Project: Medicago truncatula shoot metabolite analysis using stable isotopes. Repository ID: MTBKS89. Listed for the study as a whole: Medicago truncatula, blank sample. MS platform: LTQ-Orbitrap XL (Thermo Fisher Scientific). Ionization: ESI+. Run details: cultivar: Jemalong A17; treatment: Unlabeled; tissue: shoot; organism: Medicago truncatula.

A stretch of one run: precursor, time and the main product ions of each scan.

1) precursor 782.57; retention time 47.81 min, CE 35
{443.69, 4}
{502.52, 32}
{506.50, 4}
{520.31, 26}
{573.66, 4}
{596.63, 5}
{598.53, 15}
{599.56, 8}
{641.43, 5}
{721.60, 11}
{722.49, 100}
{723.54, 28}
{763.39, 5}
{764.74, 4}

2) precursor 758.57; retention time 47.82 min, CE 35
{335.28, 14}
{405.23, 15}
{425.46, 12}
{443.32, 18}
{461.31, 27}
{478.98, 16}
{502.66, 12}
{599.49, 18}
{600.38, 18}
{703.56, 26}
{721.59, 31}
{722.55, 36}
{739.58, 100}
{740.47, 42}

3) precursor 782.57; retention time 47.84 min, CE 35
{480.85, 4}
{502.50, 28}
{519.94, 6}
{520.59, 14}
{524.48, 4}
{576.43, 3}
{598.54, 23}
{599.64, 4}
{642.58, 3}
{721.68, 29}
{722.52, 100}
{723.54, 14}
{726.66, 3}
{764.62, 5}

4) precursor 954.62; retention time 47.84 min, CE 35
{337.44, 11}
{556.36, 29}
{557.48, 13}
{595.69, 23}
{613.67, 100}
{614.80, 29}
{624.98, 18}
{629.29, 27}
{643.51, 14}
{913.69, 11}
{923.66, 67}
{924.74, 30}
{937.45, 48}
{938.28, 23}

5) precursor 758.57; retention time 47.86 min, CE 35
{335.29, 22}
{351.50, 16}
{369.24, 28}
{405.37, 41}
{460.96, 18}
{461.60, 48}
{479.51, 38}
{496.46, 25}
{599.44, 41}
{600.35, 30}
{721.51, 55}
{722.60, 27}
{739.53, 100}
{740.54, 41}

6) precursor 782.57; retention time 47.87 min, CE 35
{295.27, 3}
{366.37, 3}
{502.52, 24}
{520.27, 24}
{525.29, 4}
{585.77, 3}
{598.52, 27}
{599.57, 7}
{719.57, 3}
{721.79, 29}
{722.46, 100}
{723.53, 30}
{764.02, 10}
{765.44, 4}

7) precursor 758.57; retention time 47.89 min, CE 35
{351.30, 24}
{443.44, 33}
{461.43, 26}
{479.28, 48}
{502.26, 23}
{504.54, 19}
{599.63, 44}
{600.70, 18}
{615.20, 16}
{703.60, 40}
{721.68, 52}
{739.59, 100}
{740.56, 42}
{741.58, 18}

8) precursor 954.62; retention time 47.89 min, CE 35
{489.27, 5}
{556.43, 5}
{595.62, 19}
{613.57, 100}
{671.48, 6}
{675.78, 6}
{685.54, 6}
{757.33, 11}
{774.84, 6}
{835.12, 5}
{923.81, 16}
{924.61, 7}
{935.22, 7}
{936.72, 7}

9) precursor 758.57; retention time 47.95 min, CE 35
{405.36, 14}
{406.49, 12}
{443.36, 22}
{461.46, 38}
{496.22, 13}
{595.44, 12}
{599.73, 46}
{600.58, 23}
{601.39, 13}
{703.73, 12}
{721.39, 33}
{722.60, 21}
{739.50, 100}
{740.41, 47}

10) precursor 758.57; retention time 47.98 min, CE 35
{369.40, 29}
{405.41, 41}
{443.39, 41}
{461.32, 86}
{479.16, 33}
{496.53, 25}
{502.31, 41}
{599.48, 71}
{600.44, 48}
{601.36, 17}
{721.52, 76}
{722.37, 35}
{739.44, 100}
{740.39, 43}

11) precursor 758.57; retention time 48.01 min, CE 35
{351.08, 33}
{369.40, 32}
{461.45, 49}
{478.73, 21}
{479.55, 21}
{496.52, 21}
{502.51, 30}
{599.51, 43}
{600.52, 63}
{721.72, 55}
{722.62, 26}
{739.38, 100}
{740.63, 57}
{741.57, 20}

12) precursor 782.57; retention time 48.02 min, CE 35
{502.44, 33}
{519.27, 4}
{520.26, 31}
{598.01, 11}
{598.75, 16}
{599.55, 14}
{641.58, 4}
{683.62, 5}
{696.06, 3}
{721.82, 37}
{722.48, 100}
{723.45, 32}
{729.42, 4}
{763.76, 5}

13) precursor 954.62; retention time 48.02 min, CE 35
{521.56, 9}
{529.52, 9}
{595.42, 27}
{613.64, 100}
{629.34, 8}
{659.57, 11}
{660.53, 6}
{671.27, 8}
{757.23, 7}
{879.85, 6}
{894.61, 6}
{909.24, 7}
{936.89, 16}
{937.73, 6}

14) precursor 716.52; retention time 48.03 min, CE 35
{575.49, 100}
{653.54, 6}

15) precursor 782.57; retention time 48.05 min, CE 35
{502.35, 14}
{508.49, 3}
{520.47, 8}
{524.56, 2}
{597.79, 3}
{598.64, 8}
{599.53, 5}
{635.53, 2}
{641.46, 3}
{722.38, 100}
{723.42, 28}
{750.90, 4}
{763.10, 5}
{764.66, 3}

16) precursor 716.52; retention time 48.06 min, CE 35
{575.53, 100}
{653.61, 5}

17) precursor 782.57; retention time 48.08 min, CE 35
{369.21, 3}
{465.52, 5}
{478.57, 3}
{502.44, 19}
{520.43, 12}
{576.68, 3}
{597.79, 3}
{598.60, 9}
{599.38, 8}
{641.55, 3}
{670.33, 3}
{722.31, 100}
{723.41, 29}
{764.41, 5}

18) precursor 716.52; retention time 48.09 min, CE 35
{575.51, 100}
{653.42, 5}

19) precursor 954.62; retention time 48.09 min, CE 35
{521.69, 8}
{543.63, 7}
{595.49, 20}
{613.58, 100}
{659.44, 21}
{677.44, 7}
{697.58, 12}
{698.46, 7}
{740.06, 9}
{801.85, 7}
{909.66, 14}
{918.86, 7}
{935.28, 13}
{936.62, 16}

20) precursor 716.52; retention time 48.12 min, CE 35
{575.49, 100}
{653.52, 6}

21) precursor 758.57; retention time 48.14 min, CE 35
{335.42, 21}
{351.38, 29}
{405.18, 23}
{443.36, 29}
{461.44, 66}
{479.50, 44}
{496.35, 34}
{502.67, 42}
{599.44, 75}
{600.64, 55}
{659.09, 22}
{721.41, 62}
{739.41, 100}
{740.48, 38}

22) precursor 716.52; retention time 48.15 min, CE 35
{575.54, 100}
{653.54, 5}

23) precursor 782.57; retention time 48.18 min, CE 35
{502.61, 21}
{520.44, 23}
{521.51, 3}
{598.57, 23}
{599.46, 3}
{641.31, 4}
{641.96, 5}
{666.24, 4}
{719.10, 2}
{721.43, 8}
{722.47, 100}
{723.52, 26}
{764.60, 6}
{766.13, 4}

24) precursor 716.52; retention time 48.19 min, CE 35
{575.48, 100}
{653.42, 6}

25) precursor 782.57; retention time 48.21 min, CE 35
{502.44, 15}
{518.53, 2}
{520.43, 9}
{532.48, 2}
{598.47, 14}
{599.47, 7}
{641.50, 4}
{718.38, 2}
{721.53, 11}
{722.45, 100}
{723.41, 25}
{739.45, 2}
{762.98, 5}
{764.66, 3}

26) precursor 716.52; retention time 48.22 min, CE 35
{575.47, 100}
{653.60, 4}

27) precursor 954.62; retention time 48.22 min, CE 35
{595.39, 13}
{607.77, 8}
{613.59, 100}
{659.47, 22}
{675.95, 8}
{697.51, 38}
{698.50, 7}
{757.23, 16}
{791.64, 9}
{895.63, 17}
{935.26, 13}
{936.45, 27}
{938.24, 13}
{938.91, 8}

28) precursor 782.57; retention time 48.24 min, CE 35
{275.10, 6}
{445.17, 3}
{502.45, 20}
{520.52, 18}
{584.73, 3}
{597.75, 10}
{598.56, 22}
{599.41, 6}
{641.54, 3}
{650.35, 3}
{697.63, 3}
{722.37, 100}
{723.41, 22}
{764.77, 4}

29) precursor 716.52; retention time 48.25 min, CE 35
{575.52, 100}
{653.46, 7}

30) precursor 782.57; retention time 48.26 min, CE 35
{369.39, 20}
{419.44, 21}
{502.43, 70}
{503.56, 64}
{520.33, 37}
{521.09, 34}
{521.73, 42}
{637.31, 19}
{642.47, 58}
{671.56, 32}
{723.11, 39}
{724.45, 100}
{763.54, 20}
{765.48, 97}

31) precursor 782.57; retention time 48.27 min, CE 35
{299.38, 3}
{434.12, 3}
{457.28, 4}
{502.54, 34}
{520.39, 8}
{576.77, 3}
{584.56, 4}
{598.67, 10}
{599.62, 10}
{633.86, 3}
{721.80, 21}
{722.45, 100}
{723.44, 60}
{737.28, 3}

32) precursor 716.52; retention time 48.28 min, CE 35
{575.48, 100}
{653.67, 3}

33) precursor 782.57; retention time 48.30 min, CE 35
{502.49, 12}
{503.57, 3}
{520.51, 16}
{584.70, 3}
{598.61, 16}
{599.57, 6}
{641.30, 5}
{721.67, 9}
{722.50, 100}
{723.40, 23}
{739.60, 4}
{764.33, 12}
{765.00, 3}

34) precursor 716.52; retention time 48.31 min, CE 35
{575.51, 100}
{653.42, 7}

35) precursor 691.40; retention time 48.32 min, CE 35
{413.33, 22}
{519.41, 100}

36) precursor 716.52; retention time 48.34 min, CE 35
{575.48, 100}
{653.35, 8}

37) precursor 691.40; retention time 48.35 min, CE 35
{413.27, 23}
{519.38, 100}

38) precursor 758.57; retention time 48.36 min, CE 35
{281.18, 19}
{443.34, 20}
{461.38, 18}
{478.48, 22}
{479.49, 28}
{496.45, 20}
{502.66, 22}
{599.48, 100}
{600.83, 24}
{679.42, 27}
{682.42, 18}
{721.82, 21}
{739.74, 90}
{740.68, 24}

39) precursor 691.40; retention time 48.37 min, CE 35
{413.34, 23}
{519.42, 100}

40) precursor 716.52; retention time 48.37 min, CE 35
{575.52, 100}
{653.56, 7}

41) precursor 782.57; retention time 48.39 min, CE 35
{416.59, 5}
{502.54, 32}
{520.57, 14}
{598.55, 10}
{599.60, 5}
{641.17, 5}
{683.66, 6}
{719.67, 6}
{721.37, 19}
{722.35, 100}
{723.42, 42}
{737.57, 6}
{746.17, 5}
{764.78, 7}

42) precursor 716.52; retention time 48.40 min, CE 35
{575.54, 100}
{653.36, 5}

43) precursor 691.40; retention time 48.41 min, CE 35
{413.27, 31}
{519.39, 100}

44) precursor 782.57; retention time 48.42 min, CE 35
{502.49, 28}
{520.37, 13}
{594.09, 3}
{598.67, 15}
{599.62, 13}
{641.59, 7}
{683.55, 3}
{684.34, 5}
{721.96, 47}
{722.57, 100}
{723.45, 42}
{737.46, 3}
{763.63, 8}
{764.60, 7}

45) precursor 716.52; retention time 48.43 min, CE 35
{575.53, 100}
{653.49, 6}

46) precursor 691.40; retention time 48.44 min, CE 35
{413.32, 48}
{519.40, 100}

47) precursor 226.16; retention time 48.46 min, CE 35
{92.08, 5}
{134.10, 46}
{148.08, 5}
{149.11, 11}
{170.09, 100}
{211.21, 7}
{226.22, 23}

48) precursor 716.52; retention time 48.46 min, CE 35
{575.51, 100}
{653.37, 7}
{698.30, 2}

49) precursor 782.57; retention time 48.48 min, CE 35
{502.70, 14}
{520.47, 7}
{525.55, 3}
{576.55, 3}
{597.59, 2}
{598.62, 13}
{599.51, 3}
{623.43, 3}
{641.35, 3}
{721.14, 5}
{722.42, 100}
{723.53, 25}
{763.19, 3}
{764.60, 4}

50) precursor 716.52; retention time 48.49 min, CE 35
{575.51, 100}
{653.51, 7}

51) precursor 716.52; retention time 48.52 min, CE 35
{575.52, 100}
{653.53, 6}

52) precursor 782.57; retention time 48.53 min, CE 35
{435.80, 13}
{502.46, 78}
{503.37, 35}
{520.40, 49}
{521.43, 22}
{600.56, 15}
{621.12, 31}
{624.46, 12}
{723.15, 100}
{724.14, 24}
{725.70, 16}
{739.93, 13}
{764.83, 16}
{765.72, 53}

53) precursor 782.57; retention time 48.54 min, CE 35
{465.52, 4}
{502.52, 11}
{520.31, 9}
{525.33, 5}
{576.48, 4}
{585.75, 2}
{598.59, 13}
{606.92, 2}
{721.66, 10}
{722.48, 100}
{723.51, 29}
{739.39, 3}
{763.61, 2}
{764.65, 2}

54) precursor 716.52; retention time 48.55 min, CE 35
{575.52, 100}
{653.58, 6}

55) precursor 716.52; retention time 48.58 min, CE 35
{575.53, 100}
{653.42, 7}

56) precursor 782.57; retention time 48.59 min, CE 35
{451.51, 26}
{502.39, 69}
{503.55, 46}
{520.74, 44}
{521.61, 41}
{573.18, 17}
{586.45, 15}
{600.43, 20}
{611.44, 15}
{653.44, 19}
{722.06, 26}
{723.46, 100}
{724.60, 43}
{765.49, 74}

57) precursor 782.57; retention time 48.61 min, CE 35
{410.28, 3}
{502.35, 16}
{520.48, 12}
{524.38, 4}
{528.32, 3}
{598.38, 17}
{599.61, 17}
{634.52, 5}
{669.56, 5}
{683.52, 5}
{722.52, 100}
{723.44, 25}
{746.69, 4}
{764.56, 4}

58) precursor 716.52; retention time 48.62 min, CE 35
{575.49, 100}
{653.64, 5}

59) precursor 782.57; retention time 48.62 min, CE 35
{443.57, 11}
{502.45, 43}
{503.48, 62}
{520.57, 39}
{521.45, 19}
{587.75, 12}
{599.28, 17}
{600.56, 20}
{671.82, 22}
{722.42, 18}
{723.33, 100}
{724.25, 24}
{765.10, 21}
{765.72, 22}

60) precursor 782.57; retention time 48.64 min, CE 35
{317.59, 2}
{502.59, 14}
{520.46, 9}
{576.53, 3}
{597.60, 2}
{598.52, 12}
{599.54, 10}
{683.77, 3}
{718.76, 2}
{722.34, 100}
{723.49, 35}
{737.83, 3}
{764.93, 3}

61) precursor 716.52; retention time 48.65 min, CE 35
{575.50, 100}
{653.53, 7}

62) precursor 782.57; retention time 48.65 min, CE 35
{332.48, 25}
{461.95, 28}
{502.45, 79}
{503.49, 68}
{520.79, 37}
{521.56, 87}
{600.01, 28}
{611.54, 37}
{685.17, 27}
{694.97, 43}
{709.61, 36}
{724.06, 100}
{724.78, 64}
{765.66, 34}

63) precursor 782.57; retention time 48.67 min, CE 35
{433.37, 2}
{502.03, 8}
{502.73, 5}
{520.41, 11}
{525.00, 3}
{598.58, 20}
{599.59, 8}
{610.48, 3}
{684.75, 2}
{721.34, 11}
{722.43, 100}
{723.43, 33}
{763.62, 7}
{764.65, 10}

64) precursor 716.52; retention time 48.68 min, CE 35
{575.50, 100}
{653.58, 5}

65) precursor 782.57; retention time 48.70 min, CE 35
{335.56, 3}
{502.50, 23}
{520.37, 15}
{598.57, 14}
{599.54, 2}
{690.10, 3}
{722.46, 100}
{723.40, 27}
{739.27, 3}
{763.51, 3}
{764.42, 6}

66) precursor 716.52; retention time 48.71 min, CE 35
{575.56, 100}
{653.54, 6}
{698.35, 2}

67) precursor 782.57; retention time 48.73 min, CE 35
{359.36, 2}
{502.44, 15}
{520.35, 9}
{525.32, 4}
{598.62, 10}
{614.46, 2}
{721.27, 10}
{722.47, 100}
{723.44, 24}
{726.93, 2}
{739.27, 3}
{763.59, 5}

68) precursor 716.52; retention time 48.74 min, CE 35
{575.48, 100}
{653.39, 7}

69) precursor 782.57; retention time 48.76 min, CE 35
{237.16, 2}
{502.45, 25}
{520.48, 11}
{577.68, 3}
{598.53, 13}
{599.58, 4}
{670.64, 3}
{683.52, 5}
{721.66, 13}
{722.42, 100}
{723.54, 34}
{743.48, 4}
{764.46, 3}
{765.80, 4}

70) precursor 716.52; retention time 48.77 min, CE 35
{575.56, 100}
{653.48, 7}

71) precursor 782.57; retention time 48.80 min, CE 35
{502.65, 13}
{520.17, 7}
{520.78, 4}
{597.58, 4}
{598.52, 19}
{599.64, 10}
{609.73, 3}
{631.79, 3}
{718.46, 3}
{721.60, 12}
{722.39, 100}
{723.50, 37}
{763.35, 4}
{764.53, 5}

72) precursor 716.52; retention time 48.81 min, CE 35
{575.51, 100}
{653.48, 8}

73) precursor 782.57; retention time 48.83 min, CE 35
{401.59, 3}
{466.63, 3}
{502.43, 16}
{503.81, 5}
{520.49, 19}
{550.71, 3}
{598.57, 24}
{599.63, 9}
{646.46, 5}
{721.73, 16}
{722.41, 100}
{723.49, 36}
{763.61, 6}
{764.45, 11}

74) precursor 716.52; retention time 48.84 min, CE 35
{575.53, 100}
{653.44, 6}
{698.33, 2}

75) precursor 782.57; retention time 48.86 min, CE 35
{455.62, 2}
{502.35, 15}
{504.48, 2}
{520.29, 7}
{576.45, 2}
{585.67, 6}
{597.68, 9}
{598.54, 16}
{599.68, 4}
{669.95, 3}
{721.38, 8}
{722.50, 100}
{723.59, 32}
{763.66, 3}

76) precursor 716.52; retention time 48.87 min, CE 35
{575.49, 100}
{653.43, 7}

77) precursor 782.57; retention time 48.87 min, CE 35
{502.47, 38}
{503.40, 73}
{505.50, 21}
{521.45, 13}
{565.61, 13}
{586.71, 14}
{600.34, 25}
{671.68, 14}
{682.38, 19}
{723.29, 42}
{724.57, 100}
{737.78, 14}
{765.56, 49}
{782.88, 15}

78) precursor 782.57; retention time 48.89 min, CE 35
{399.62, 3}
{502.46, 19}
{520.48, 10}
{539.55, 5}
{557.24, 4}
{585.40, 2}
{597.72, 5}
{598.60, 9}
{599.42, 8}
{721.83, 28}
{722.45, 100}
{723.44, 33}
{736.91, 3}
{763.53, 5}

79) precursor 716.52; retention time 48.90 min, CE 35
{575.51, 100}
{653.50, 7}

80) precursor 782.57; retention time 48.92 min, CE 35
{502.40, 16}
{511.72, 3}
{520.39, 13}
{557.45, 4}
{598.08, 12}
{598.82, 9}
{599.70, 8}
{719.56, 4}
{721.88, 39}
{722.53, 100}
{723.41, 33}
{763.49, 7}
{764.37, 2}

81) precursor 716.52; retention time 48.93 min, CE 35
{575.47, 100}
{653.61, 7}

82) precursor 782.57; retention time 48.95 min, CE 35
{447.27, 2}
{502.44, 17}
{520.34, 22}
{557.60, 4}
{597.69, 3}
{598.69, 15}
{599.65, 5}
{607.60, 3}
{683.33, 2}
{721.51, 21}
{722.38, 100}
{723.40, 34}
{763.41, 9}

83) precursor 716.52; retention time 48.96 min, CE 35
{575.48, 100}
{653.42, 7}

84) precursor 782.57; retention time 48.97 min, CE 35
{369.74, 13}
{455.43, 14}
{502.35, 26}
{503.48, 36}
{520.39, 24}
{521.40, 32}
{608.46, 14}
{685.81, 13}
{723.24, 59}
{724.38, 100}
{725.29, 24}
{735.67, 15}
{737.59, 28}
{765.44, 30}

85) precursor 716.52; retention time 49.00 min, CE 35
{575.50, 100}
{653.53, 6}
{698.57, 2}

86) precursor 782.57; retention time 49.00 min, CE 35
{502.47, 34}
{503.44, 69}
{505.43, 29}
{520.38, 43}
{521.32, 33}
{586.77, 29}
{600.06, 27}
{652.33, 23}
{671.76, 22}
{691.77, 18}
{722.85, 47}
{723.72, 82}
{724.65, 68}
{765.47, 100}

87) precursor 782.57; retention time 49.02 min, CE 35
{362.44, 3}
{453.20, 3}
{479.67, 3}
{502.55, 20}
{520.42, 13}
{575.67, 3}
{598.68, 11}
{599.62, 8}
{626.57, 4}
{721.28, 6}
{722.42, 100}
{723.56, 36}
{763.34, 3}
{764.74, 4}

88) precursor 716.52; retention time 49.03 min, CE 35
{575.51, 100}
{653.39, 9}

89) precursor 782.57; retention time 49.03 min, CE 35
{447.33, 29}
{502.67, 31}
{503.65, 84}
{520.70, 73}
{521.60, 41}
{540.27, 26}
{586.68, 43}
{611.73, 54}
{653.48, 32}
{668.00, 26}
{723.41, 100}
{724.43, 72}
{747.32, 31}
{766.02, 26}

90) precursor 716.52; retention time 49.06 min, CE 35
{575.55, 100}
{653.46, 9}
{698.01, 2}

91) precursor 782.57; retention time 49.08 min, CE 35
{502.45, 18}
{520.43, 9}
{577.41, 4}
{598.44, 10}
{599.71, 5}
{614.52, 3}
{683.35, 3}
{684.68, 4}
{701.33, 3}
{721.15, 9}
{722.40, 100}
{723.42, 20}
{765.20, 2}
